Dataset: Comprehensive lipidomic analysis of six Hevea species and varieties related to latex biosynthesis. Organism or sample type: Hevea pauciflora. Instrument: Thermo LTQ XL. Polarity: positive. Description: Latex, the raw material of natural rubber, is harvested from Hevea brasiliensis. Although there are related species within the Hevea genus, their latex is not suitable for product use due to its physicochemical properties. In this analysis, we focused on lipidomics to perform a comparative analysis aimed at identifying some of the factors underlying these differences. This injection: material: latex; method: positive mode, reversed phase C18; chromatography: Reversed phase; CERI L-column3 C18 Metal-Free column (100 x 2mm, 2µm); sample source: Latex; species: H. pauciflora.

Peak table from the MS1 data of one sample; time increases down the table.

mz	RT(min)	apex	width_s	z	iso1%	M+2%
537.5	20.20	3.8e3	17	-	-	-
684.2	20.20	3.5e3	21	-	-	-
523.5	20.20	3.4e3	37	-	-	-
430.1	20.20	2.5e3	21	-	-	-
700.5	20.20	2.1e3	41	-	-	-
519.1	20.26	2.6e3	33	-	-	-
698.2	20.33	5.4e3	167	-	-	-
705.5	20.33	5.2e3	41	-	-	-
311.3	20.33	3.9e3	21	-	-	-
717.6	20.47	6.9e3	21	-	-	-
263.2	20.54	4.9e3	17	-	-	-
605.5	20.54	4.8e3	30	-	-	-
790.4	20.54	4.5e3	33	-	-	-
830.7	20.54	4.5e3	17	-	-	-
297.1	20.54	3.1e3	37	-	-	-
1143.6	20.61	2.9e3	17	-	-	-
519.2	20.68	4.7e3	59	-	-	-
742.6	20.74	6.8e3	44	-	-	-
537.5	20.74	2.8e3	29	-	-	-
712.6	20.81	6.7e3	24	-	-	-
689.5	20.81	6.7e3	15	-	-	-
719.5	20.81	5.2e3	28	-	-	-
714.6	20.81	4.6e3	24	-	-	-
1221.3	20.81	4.3e3	19	-	-	-
997.7	20.81	3.7e3	22	-	-	-
1303.2	20.81	2.6e3	19	-	-	-
667.6	20.88	6.4e3	13	1	60	-
1222.3	20.88	6.2e3	11	-	-	-
349.2	20.88	3.8e3	73	-	-	-
767.3	20.93	3.6e3	118	-	-	-
790.4	20.97	4.6e3	31	-	-	-
619.5	20.97	3.7e3	15	-	-	-
1260.6	20.97	2.7e3	73	-	-	-
342.3	20.97	2.2e3	28	-	-	-
297.1	20.97	2.1e3	28	-	-	-
814.2	21.00	2.6e3	89	-	-	-
977.7	21.07	5.5e3	24	-	-	-
882.6	21.07	4.6e3	14	-	-	-
1058.8	21.07	3.7e3	15	-	-	-
355.3	21.07	2.9e3	15	-	-	-
487.3	21.07	2.6e3	40	-	-	-
687.3	21.20	5.2e3	44	1	69	-
770.6	21.20	4.8e3	20	-	-	-
445.1	21.20	4.7e3	44	-	-	-
716.2	21.27	7.3e3	105	-	-	-
1014.8	21.27	7.1e3	16	1	81	-
299.1	21.27	6.4e3	180	-	-	-
551.5	21.34	6.0e3	45	-	-	-
808.2	21.34	5.7e3	56	-	-	-
1001.7	21.34	5.0e3	24	-	-	-
591.5	21.34	4.6e3	29	-	-	-
415.1	21.34	3.7e3	24	-	-	-
996.7	21.34	3.7e3	28	-	-	-
1079.3	21.34	3.4e3	73	-	-	-
761.6	21.41	6.2e3	16	1	51	-
532.4	21.41	4.7e3	85	-	-	-
349.2	21.41	3.8e3	24	-	-	-
829.2	21.41	2.5e3	47	-	-	-
497.2	21.47	6.2e3	105	-	-	-
790.4	21.47	3.8e3	41	-	-	-
721.6	21.47	2.5e3	41	-	-	-
826.7	21.54	6.4e3	21	-	-	-
808.7	21.54	6.3e3	21	1	46	-
327.2	21.54	3.9e3	60	-	-	-
597.3	21.54	2.8e3	72	-	-	-
738.2	21.54	1.9e3	25	-	-	-
656.6	21.61	4.4e3	25	-	-	-
858.7	21.68	5.6e3	16	-	-	-
927.2	21.75	4.0e3	131	-	-	-
349.2	21.82	3.9e3	62	-	-	-
768.3	21.82	2.6e3	37	-	-	-
745.3	21.96	5.6e3	130	-	-	-
203.1	21.96	2.2e3	29	-	-	-
926.8	22.09	4.7e3	24	-	-	-
790.4	22.16	4.3e3	33	1	66	-
910.7	22.16	4.2e3	24	-	-	-
872.7	22.23	7.3e3	20	-	-	-
371.1	22.23	7.2e3	210	-	-	-
798.7	22.23	4.3e3	20	-	-	-
331.2	22.23	4.2e3	146	-	-	-
836.3	22.23	2.9e3	111	-	-	-
833.2	22.23	2.8e3	33	-	-	-
905.2	22.23	2.6e3	45	-	-	-
745.3	22.29	5.7e3	74	-	-	-
327.2	22.29	4.9e3	78	-	-	-
297.1	22.36	3.9e3	70	-	-	-
789.2	22.36	3.9e3	94	-	-	-
489.1	22.36	1.8e3	45	-	-	-
281.1	22.43	4.7e3	37	-	-	-
453.3	22.43	4.5e3	17	-	-	-
789.6	22.50	5.5e3	21	-	-	-
579.5	22.50	4.1e3	41	1	58	-
221.1	22.50	3.2e3	119	-	-	-
1012.5	22.50	2.9e3	70	-	-	-
809.2	22.50	2.7e3	111	-	-	-
498.2	22.57	3.0e3	37	-	-	-
606.6	22.64	6.0e3	16	-	-	-
503.1	22.64	5.3e3	175	-	-	-
790.3	22.64	4.8e3	54	-	-	-
767.3	22.64	3.8e3	74	-	-	-
